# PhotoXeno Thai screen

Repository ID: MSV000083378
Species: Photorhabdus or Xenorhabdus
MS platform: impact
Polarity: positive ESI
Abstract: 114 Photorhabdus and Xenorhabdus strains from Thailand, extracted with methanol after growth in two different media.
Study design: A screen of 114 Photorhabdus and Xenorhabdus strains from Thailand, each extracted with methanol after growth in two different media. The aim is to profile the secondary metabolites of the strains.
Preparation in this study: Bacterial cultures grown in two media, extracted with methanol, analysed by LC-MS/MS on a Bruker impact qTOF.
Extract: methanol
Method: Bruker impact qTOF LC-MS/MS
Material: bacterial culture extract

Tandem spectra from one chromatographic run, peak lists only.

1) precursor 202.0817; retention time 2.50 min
115.0531 18
117.0563 100
118.0640 83
121.0752 35
122.0817 22
123.0904 40
127.0536 17
128.0614 53
129.0685 56
130.0653 35
132.0793 18
142.0649 16
143.0718 27
146.0591 15
154.0652 26
155.0641 14
156.0807 99
156.1033 10
157.0860 19
158.0950 11
184.0745 11
190.0771 11

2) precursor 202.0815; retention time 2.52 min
103.0537 13
115.0535 16
117.0562 100
118.0638 74
121.0746 30
122.0800 10
123.0910 24
128.0610 40
129.0699 38
130.0645 43
131.0675 11
132.0797 20
142.0642 13
143.0717 24
146.0586 17
154.0646 37
155.0598 14
156.0797 65
156.0988 12
157.0895 18
158.0956 17
190.0780 12

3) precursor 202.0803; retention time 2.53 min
103.0543 8
115.0539 22
117.0562 100
118.0638 50
119.0655 7
121.0751 23
122.0833 14
123.0910 20
128.0612 32
129.0691 61
130.0649 39
142.0655 6
143.0721 18
146.0590 20
154.0635 15
155.0601 12
156.0800 40
156.1020 13
157.0884 9
158.0959 10
190.0775 7
202.0770 15

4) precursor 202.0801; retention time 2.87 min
103.0526 10
104.0476 18
115.0533 17
117.0563 98
118.0639 94
127.0536 25
128.0607 50
129.0684 66
130.0649 40
132.0426 16
143.0726 53
144.0762 14
146.0592 21
154.0647 39
155.0606 36
156.0801 100
156.1002 19
157.0871 34
158.0965 18
184.0747 18
190.0775 14
202.0780 21

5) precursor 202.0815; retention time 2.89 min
103.0547 9
115.0538 16
117.0565 100
118.0646 91
127.0547 12
128.0607 40
129.0692 58
130.0653 41
132.0801 14
142.0643 11
143.0722 42
144.0754 11
146.0590 24
154.0648 17
155.0604 26
156.0801 75
156.1020 13
157.0855 12
158.0960 11
184.0742 14
190.0782 8
202.0842 8

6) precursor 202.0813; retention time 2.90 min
115.0538 20
117.0565 93
118.0638 77
127.0547 13
128.0611 46
129.0685 87
130.0648 56
132.0809 14
142.0416 8
142.0642 18
143.0728 46
146.0599 25
154.0649 11
155.0602 26
156.0806 100
156.1002 21
157.0855 16
158.0972 15
184.0741 8
189.0679 8
190.0765 13
202.0787 9

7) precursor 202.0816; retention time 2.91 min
115.0527 23
117.0564 100
117.9333 6
118.0641 75
119.0666 6
127.0542 10
128.0609 40
129.0686 65
130.0649 40
132.0439 6
132.0810 12
142.0629 9
143.0724 27
144.0755 6
146.0602 25
154.0646 17
155.0639 13
156.0806 73
157.0866 14
158.0966 21
184.0750 12
202.0794 12

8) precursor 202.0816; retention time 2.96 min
103.0539 4
115.0531 11
117.0566 100
118.0641 67
119.0676 6
127.0525 7
128.0605 37
129.0691 60
130.0650 46
132.0438 5
132.0798 16
142.0636 13
143.0723 32
144.0763 4
146.0594 19
154.0646 16
155.0602 9
156.0802 57
157.0864 17
158.0959 13
184.0742 7
202.0802 7

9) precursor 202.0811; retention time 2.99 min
103.0522 6
115.0529 21
117.0564 100
118.0639 83
119.0663 5
128.0611 38
129.0687 73
130.0650 39
131.0685 6
132.0792 14
142.0640 10
143.0718 32
144.0759 6
146.0588 27
147.0622 5
154.0648 12
155.0619 8
156.0798 58
157.0865 16
158.0957 9
184.0764 6
202.0784 6

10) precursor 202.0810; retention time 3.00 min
115.0538 15
117.0561 100
118.0638 84
119.0684 7
127.0532 9
128.0612 42
129.0692 76
130.0650 43
131.0692 7
132.0441 6
132.0794 5
142.0663 10
143.0723 29
144.0791 5
146.0599 34
154.0648 18
155.0614 13
156.0800 71
156.1020 12
157.0886 14
158.0964 9
184.0762 7

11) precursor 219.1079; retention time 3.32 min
106.0640 6
115.0532 14
117.0564 87
118.0641 62
128.0608 21
129.0692 57
130.0648 59
131.0716 24
132.0798 25
142.0651 11
143.0725 30
144.0798 38
146.0595 40
146.0963 43
155.0699 5
156.0805 100
157.0860 14
158.0961 22
173.1073 7
184.0762 15
191.0852 12
202.0858 22

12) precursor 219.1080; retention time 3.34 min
106.0636 6
115.0536 11
117.0564 100
118.0641 77
121.0747 6
128.0615 26
129.0691 61
130.0647 57
131.0711 26
132.0799 21
142.0642 10
143.0722 30
144.0798 41
146.0593 42
146.0955 50
156.0804 98
157.0862 16
158.0958 29
173.1072 12
184.0756 17
191.0857 18
202.0855 20

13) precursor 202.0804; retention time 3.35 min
115.0540 25
117.0562 100
118.0642 72
119.0666 13
127.0523 10
128.0610 53
129.0690 81
130.0651 39
132.0446 12
132.0794 19
141.0563 10
142.0663 8
143.0723 41
146.0592 23
155.0594 18
155.0721 18
156.0799 94
156.1032 8
157.0886 19
158.0954 14
184.0753 12
202.0812 10

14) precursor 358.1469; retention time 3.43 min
97.0260 10
104.0518 31
110.0702 100
129.1018 60
130.0491 24
138.0639 10
140.0699 19
147.0747 23
149.1077 10
158.9794 10
171.0933 14
192.0944 21
193.0963 18
197.1289 15
203.0834 12
205.1001 19
207.1242 14
209.1292 10
220.0881 56
221.0924 22
235.1167 22
340.1755 17

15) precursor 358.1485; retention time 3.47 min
102.0546 8
104.0514 27
110.0701 27
114.0540 9
129.1018 41
130.0501 9
130.1051 10
147.0759 16
166.0520 13
205.0990 10
206.1050 9
207.1236 9
215.0804 8
220.0882 33
235.1168 17
263.1081 10
281.1152 22
282.1188 13
332.8192 8
340.1762 13
352.8142 11
358.1510 100

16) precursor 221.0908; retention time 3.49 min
95.0589 16
100.9117 9
105.0002 57
112.0866 9
117.0561 14
118.0646 9
119.0486 35
121.0753 42
130.0651 14
131.0719 11
133.0296 20
134.9552 23
136.0748 14
146.0960 15
156.0792 11
160.0756 11
169.0775 15
189.0675 15
190.0766 11
191.0846 100
192.0912 43
193.0974 11

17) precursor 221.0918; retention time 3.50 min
95.0593 25
101.9203 7
104.9993 26
108.0424 7
112.0854 13
117.0568 13
118.0641 8
119.0498 20
121.0761 18
130.0651 8
133.0310 16
134.9556 25
136.0753 21
142.0641 8
146.0610 9
156.0806 9
165.0696 20
189.0700 18
190.0768 17
191.0852 100
192.0922 43
193.0962 8

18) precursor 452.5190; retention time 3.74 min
114.0538 12
116.0694 17
129.1024 6
187.1080 40
201.1216 4
231.1132 4
237.0875 7
302.1351 4
326.0864 5
375.1180 5
390.8272 8
391.1595 4
422.8408 6
423.1728 7
423.8338 6
428.8450 10
429.1809 10
429.5109 4
437.5224 4
437.8585 4
446.8534 5
452.5235 100

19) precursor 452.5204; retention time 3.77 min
104.0511 3
114.0538 4
116.0699 11
129.1015 3
174.1128 3
187.1079 34
188.1102 4
201.1231 3
229.1175 6
237.0873 4
302.1379 3
390.8249 6
422.8421 5
423.1747 6
423.8395 3
428.8438 11
429.1778 11
429.5130 3
437.1894 7
446.8499 3
447.1821 3
452.5237 100

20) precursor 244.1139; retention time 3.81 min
96.0434 46
96.0796 14
97.0387 16
105.0690 14
112.0502 14
120.0802 18
130.0651 25
134.0959 46
135.0922 15
138.0907 99
144.0799 27
152.0700 15
152.1046 27
158.0605 27
163.1232 100
164.1265 22
179.1178 19
180.1019 59
198.1131 19
227.0848 21
241.1372 16
242.1288 41

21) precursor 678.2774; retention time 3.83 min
104.0520 5
110.0699 9
116.0710 4
129.1026 10
185.0911 5
187.1075 100
188.1110 10
201.1239 5
207.1240 5
213.0863 4
229.1175 5
235.1185 10
302.1350 6
471.6782 3
527.7130 4
528.6926 3
564.2239 8
564.7292 6
585.2313 16
585.7335 11
586.2275 5
678.2803 65

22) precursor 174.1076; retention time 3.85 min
115.0537 2
117.0694 4
128.1061 100
129.1095 10
132.1013 97
133.1036 7

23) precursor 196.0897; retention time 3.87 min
96.0441 29
97.9904 64
98.0600 41
100.0763 22
120.0778 22
121.0801 23
122.0592 27
123.0910 67
124.1106 23
135.0430 33
135.0923 51
136.0974 28
150.0911 38
151.0852 68
151.1221 100
152.0407 24
154.0723 85
164.1080 47
170.0450 31
181.0798 24
191.0846 30
193.1288 35

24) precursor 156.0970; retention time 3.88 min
95.0579 13
95.9736 7
102.0457 12
103.0532 100
105.0312 15
105.0450 11
107.0473 26
111.0528 12
113.0694 9
113.9607 11
115.0542 17
116.0594 8
117.0554 16
127.0545 12
128.1029 8
129.0726 9
131.0484 23
131.0738 8
131.9741 7
135.0430 10
143.0729 20
153.1002 9

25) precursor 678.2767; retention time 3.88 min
110.0676 6
115.0843 6
156.0741 5
174.1136 8
187.1078 40
211.1164 5
325.1031 5
347.1292 6
357.1050 5
371.1211 6
371.1777 5
409.1315 6
490.8704 7
506.1338 7
508.1032 5
527.7200 5
564.2281 10
585.2312 11
585.7271 5
586.2312 7
622.7780 5
678.2786 100

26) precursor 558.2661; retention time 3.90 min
97.9904 2
166.0542 4
168.0695 10
212.0592 68
213.0620 5
230.0699 42
231.0733 4
248.0807 10
272.0803 6
297.1487 9
315.1590 4
343.1538 2
385.1646 100
386.1677 18
387.1675 2
403.1751 43
404.1775 7

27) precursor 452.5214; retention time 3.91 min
114.0547 7
128.1064 71
129.1094 5
132.1013 24
156.1012 30
156.1464 3
157.1043 2
174.1125 100
175.1159 9
176.1167 2
219.0770 2
231.1141 2
237.0885 2
278.1037 3
281.1164 7
310.1284 4
367.2036 3
370.1884 2
371.1760 6
396.2159 3
432.0674 2
450.1758 2

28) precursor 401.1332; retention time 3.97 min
106.9972 21
118.0310 12
128.1062 11
129.1016 6
130.0857 9
142.0856 26
145.0422 21
147.1108 8
156.1017 7
157.0430 49
157.1083 7
173.0370 20
178.0349 12
183.0382 6
184.0425 8
184.0969 13
205.0461 12
241.0637 9
243.0809 6
307.1140 100
308.1177 12
311.1414 13

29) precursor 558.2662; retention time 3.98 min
97.9897 2
166.0538 6
168.0699 8
184.0645 3
212.0594 70
213.0625 6
230.0700 40
231.0738 4
248.0807 10
272.0810 4
290.0918 3
297.1481 7
315.1589 4
343.1546 3
385.1644 100
386.1672 16
387.1692 3
403.1752 43
404.1777 7

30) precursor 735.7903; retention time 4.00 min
187.1079 13
201.1240 6
212.0596 6
230.0700 3
297.1461 3
307.1140 2
377.1460 4
385.1641 100
386.1682 40
387.1691 8
389.1567 5
403.1753 58
404.1771 16
405.0903 5
405.1764 2
407.1736 3
425.1990 2
558.2719 17
559.2730 9
560.2734 2
642.7484 6
735.7914 30

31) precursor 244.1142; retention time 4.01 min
111.0427 20
111.0665 22
112.0500 12
115.0535 17
117.0545 12
120.0802 12
128.0592 13
134.0946 13
138.0897 20
140.1064 90
142.0652 12
144.0804 100
152.0705 35
172.0763 45
173.1089 22
184.0757 16
185.1078 84
198.1127 17
201.1016 20
227.1192 13
229.1332 41
242.1280 13

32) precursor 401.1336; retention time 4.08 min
106.9975 20
118.0312 6
124.0749 5
128.1065 11
130.0320 6
142.0858 25
145.0421 17
156.1016 4
157.0427 36
157.1095 7
159.0770 4
173.0378 17
178.0357 10
183.0397 7
184.0419 5
184.0968 18
205.0473 6
230.1151 5
307.1142 100
308.1170 8
311.1400 4
313.1213 4

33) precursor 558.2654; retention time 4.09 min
147.0580 2
166.0547 7
168.0690 8
184.0648 5
212.0590 60
213.0621 5
230.0695 34
231.0750 4
248.0815 8
272.0809 4
290.0896 4
297.1490 10
310.1353 3
315.1587 3
343.1531 4
369.1061 2
385.1650 100
386.1667 18
387.1676 3
403.1740 44
404.1794 6
405.1809 3

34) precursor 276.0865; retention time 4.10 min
103.0538 20
104.0526 18
110.0594 34
122.0593 49
133.0315 16
136.0746 30
138.0894 17
164.0703 73
170.0634 94
182.0819 32
191.0860 67
192.0931 100
196.0943 40
202.0772 30
203.0849 22
204.0939 17
209.1078 46
210.0768 29
212.0738 81
220.0883 100
230.0860 18
255.1133 23

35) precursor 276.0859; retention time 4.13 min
110.0585 29
115.0529 15
118.0515 21
122.0591 46
133.0310 19
136.0752 33
138.0901 20
164.0710 61
170.0633 88
182.0827 22
191.0860 55
192.0932 94
196.0952 22
202.0788 22
203.0861 25
205.1006 17
209.1071 37
210.0765 38
212.0739 55
220.0882 100
230.0837 20
255.1134 29

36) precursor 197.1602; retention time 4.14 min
98.0586 18
107.0478 9
111.0546 30
112.0615 27
121.0767 20
122.0825 32
123.0907 25
124.1122 12
133.0764 9
134.0952 9
135.0907 13
136.0963 9
139.0858 15
141.1014 52
149.1067 100
153.0647 13
153.1021 10
154.0733 16
156.1017 20
167.1169 23
168.1249 21
197.1638 49

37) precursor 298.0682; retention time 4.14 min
103.0519 10
104.0509 8
109.0752 29
120.0809 18
121.0737 10
123.0899 9
134.0955 8
135.0906 11
146.0591 9
149.1068 28
150.1146 100
164.0703 12
166.0506 9
189.1387 12
192.0926 11
205.1340 20
220.0875 15
235.1450 25
251.1397 32
252.1458 25
253.1369 83
254.1437 11

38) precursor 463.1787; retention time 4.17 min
96.0792 56
110.0695 97
114.0545 48
116.0684 46
120.0803 46
128.0696 46
130.0642 42
130.0850 76
156.0774 55
168.0705 41
170.0590 68
204.1032 45
212.0597 89
230.0712 100
240.1024 43
241.1062 42
249.0915 51
258.1129 71
303.1326 47
315.1207 51
385.1704 64
446.1891 57

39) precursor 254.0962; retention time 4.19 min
96.0809 5
103.0518 6
105.0697 7
109.0747 6
128.1061 100
129.1109 5
132.1011 95
133.1047 12
134.9555 5
136.0749 5
146.0596 7
146.0960 5
147.0908 14
151.0861 6
151.1221 5
156.1019 10
174.1123 16
181.1344 6
204.0777 5
235.1039 5
251.1762 11
252.1806 6

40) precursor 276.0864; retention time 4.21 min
100.0383 16
104.0512 14
110.0588 22
111.0434 19
122.0592 59
133.0313 21
136.0747 31
138.0903 18
164.0704 72
170.0632 89
182.0806 25
184.0776 15
191.0856 44
192.0667 13
192.0937 52
196.0945 19
202.0764 16
203.0852 21
210.0756 35
212.0737 100
220.0882 67
230.0848 29

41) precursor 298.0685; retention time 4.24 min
96.0783 14
119.0467 14
123.0912 16
124.0762 15
125.0831 18
132.0799 16
141.0202 17
152.1297 15
175.0054 23
185.0009 27
192.0927 19
205.1343 64
206.0783 22
207.1488 20
209.1272 23
220.0883 25
235.1434 81
236.1476 19
251.1386 100
252.1466 53
253.1415 19
295.1681 25

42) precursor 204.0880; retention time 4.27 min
103.0729 17
105.0682 20
106.0627 21
107.0699 16
115.0542 28
117.0571 13
118.0689 13
121.0609 13
124.0375 17
132.0436 100
132.0798 62
135.0914 24
142.0470 12
142.0660 27
155.0598 15
157.0872 14
160.0756 28
165.0682 14
177.0228 13
178.0765 20
190.0764 37
202.0774 23

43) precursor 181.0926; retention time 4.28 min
101.0014 15
105.0440 10
106.0639 10
107.0241 9
107.0600 14
108.0674 9
108.0790 19
109.0749 26
115.0510 18
120.0677 26
121.0755 53
122.0826 32
130.0642 10
133.0775 10
135.0906 100
136.0984 54
137.1053 11
149.1071 11
150.1145 19
162.0917 13
163.0862 16
179.1544 32

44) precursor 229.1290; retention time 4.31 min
103.0530 6
105.0690 8
108.0433 6
109.0744 32
121.0763 9
122.0831 22
123.0910 13
135.0908 100
136.0973 7
144.0809 10
154.0658 8
166.1218 7
170.0857 9
172.1004 18
183.0944 39
185.0698 11
186.0750 7
186.0926 6
200.1063 10
202.0781 11
211.1222 7
214.1100 35

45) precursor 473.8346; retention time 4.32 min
133.0861 24
177.1126 11
187.1068 32
196.0948 24
261.1356 17
283.0304 13
303.0997 10
391.0878 12
411.8022 16
455.2495 100
456.2550 14
470.2330 12
471.1873 18
471.2517 12
471.3171 23
472.0800 12
472.1316 12
472.1815 11
472.2492 14
472.2827 27
472.3162 20
473.8412 88

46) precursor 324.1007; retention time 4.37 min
95.0581 66
96.0797 44
110.0947 56
115.0385 41
116.0698 45
117.0565 40
118.0308 48
128.0731 69
130.0632 47
134.0269 53
135.0916 46
140.1060 68
144.0426 52
144.0781 41
146.0605 68
147.0918 59
150.9497 44
151.1214 41
152.9464 100
165.1019 67
176.0364 41
197.0713 47

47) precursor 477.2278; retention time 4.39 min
100.0749 2
110.0711 1
130.0632 2
139.0839 3
144.0635 1
144.0806 2
149.0734 2
169.1339 1
188.0689 1
196.0960 2
196.1293 1
197.1292 4
212.1271 2
230.1394 3
332.0799 2
346.0841 2
348.0623 1
388.1358 3
396.1920 3
444.2097 2
462.2210 1
477.2301 100

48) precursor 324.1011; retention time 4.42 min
98.0579 48
102.0522 47
114.0898 69
116.9657 49
118.0317 63
120.0801 69
134.0271 100
135.0918 62
136.0735 53
138.0920 49
144.0817 56
146.0965 73
147.0566 48
149.1048 52
150.0893 62
150.1145 53
152.9466 80
161.1088 56
165.1027 57
188.0688 57
197.1071 53
302.1315 50

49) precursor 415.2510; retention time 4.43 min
101.1055 5
120.0808 19
128.1065 65
129.1023 34
130.0856 58
132.0659 8
133.0853 63
134.0891 7
147.0577 17
147.1119 100
148.1144 6
149.0235 10
156.1014 15
162.0913 9
166.0862 7
166.9835 9
177.1136 11
195.0121 13
211.1445 6
260.1978 50
261.1999 8
283.0775 19

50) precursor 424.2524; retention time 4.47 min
95.0581 3
104.0515 10
105.9761 4
110.0700 41
111.0736 3
120.0793 12
128.1064 13
130.0486 3
133.0305 3
150.0592 4
156.0764 100
156.1004 4
157.0788 8
162.0916 4
166.0857 7
170.1179 8
172.0978 6
216.1228 4
218.0220 3
249.1591 3
269.1609 20
424.2565 13

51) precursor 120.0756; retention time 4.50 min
95.0479 8
102.0455 10
103.0529 100
104.0559 7
105.0434 20
106.0470 3
118.0639 5
120.0794 16

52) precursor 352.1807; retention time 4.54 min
96.0799 11
119.0467 11
120.0780 22
130.0487 71
130.0870 11
134.0250 24
138.0546 63
144.0811 20
145.1303 11
146.0274 22
150.0551 21
152.0695 27
158.1163 13
164.0336 12
164.1056 12
182.0444 100
212.1266 12
242.1282 11
249.1581 44
295.1616 16
307.1175 12
352.1831 81

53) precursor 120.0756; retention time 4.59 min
95.0478 4
102.0452 6
103.0530 100
104.0571 10
105.0433 20
118.0638 6

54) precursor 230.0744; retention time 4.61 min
97.9894 46
101.0579 54
103.0527 38
105.0685 23
109.0741 27
110.0586 26
115.0536 43
119.0585 34
120.0794 100
123.0908 27
124.0755 49
138.0902 37
144.0804 94
166.1225 25
168.0826 29
171.0898 30
180.1000 32
181.0972 23
183.0973 24
184.1339 29
188.0689 25
227.1176 34

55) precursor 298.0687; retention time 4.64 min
120.0805 12
121.0760 14
130.0077 8
130.0626 7
134.0270 17
155.0607 13
163.0861 14
172.0207 7
173.0293 16
181.0964 26
186.0375 12
206.0798 7
211.1232 22
212.1261 8
213.0479 51
214.0532 21
222.1145 16
223.1226 7
226.0572 7
240.0351 11
255.0950 100
256.0965 19

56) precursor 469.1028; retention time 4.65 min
116.0708 26
120.0798 100
122.0809 16
128.0700 17
128.1055 20
129.1014 16
136.0739 61
162.0913 45
166.0856 65
171.1124 20
190.0314 53
191.0347 18
202.0846 31
217.0192 52
218.0247 50
220.0393 20
233.1138 17
235.0311 26
235.1104 22
241.1561 31
263.0242 40
265.1155 17

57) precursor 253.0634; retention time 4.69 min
103.0200 4
104.0518 21
128.1066 4
133.0314 8
147.0917 5
150.0569 15
158.0655 4
161.1074 7
165.1023 3
175.0867 3
178.9461 4
179.0822 3
183.0894 3
204.0687 6
206.0682 4
207.1124 10
211.1232 19
217.0968 3
235.1078 100
236.1112 12
239.1172 7
251.1743 4

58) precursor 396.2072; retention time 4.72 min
104.0509 31
116.0693 27
120.0803 100
128.1064 52
130.0323 17
132.1003 29
133.0602 52
136.0748 20
142.1224 32
144.0811 47
149.0732 41
166.0880 23
184.0985 16
188.1267 16
210.1078 34
214.0880 16
220.0864 15
244.0995 19
246.1418 15
322.1155 30
358.1314 25
376.1416 24

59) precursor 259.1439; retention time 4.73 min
96.0794 6
98.0589 100
99.0618 9
100.0727 9
104.0512 6
111.0538 8
125.0703 23
134.9562 13
146.0632 51
154.0643 14
155.0743 6
159.0611 6
167.0642 7
183.0915 36
191.0863 6
192.0924 12
203.0854 19
211.1231 44
211.1440 20
212.1243 8
215.1208 7
259.1476 61

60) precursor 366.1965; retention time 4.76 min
111.0435 2
112.0368 3
134.0256 4
140.0681 6
150.9876 4
168.0149 2
177.0985 3
196.0942 29
197.0962 3
239.0517 2
244.1190 2
249.1575 25
250.1624 3
277.1523 8
295.1631 85
296.1657 11
320.1894 2
366.2001 100
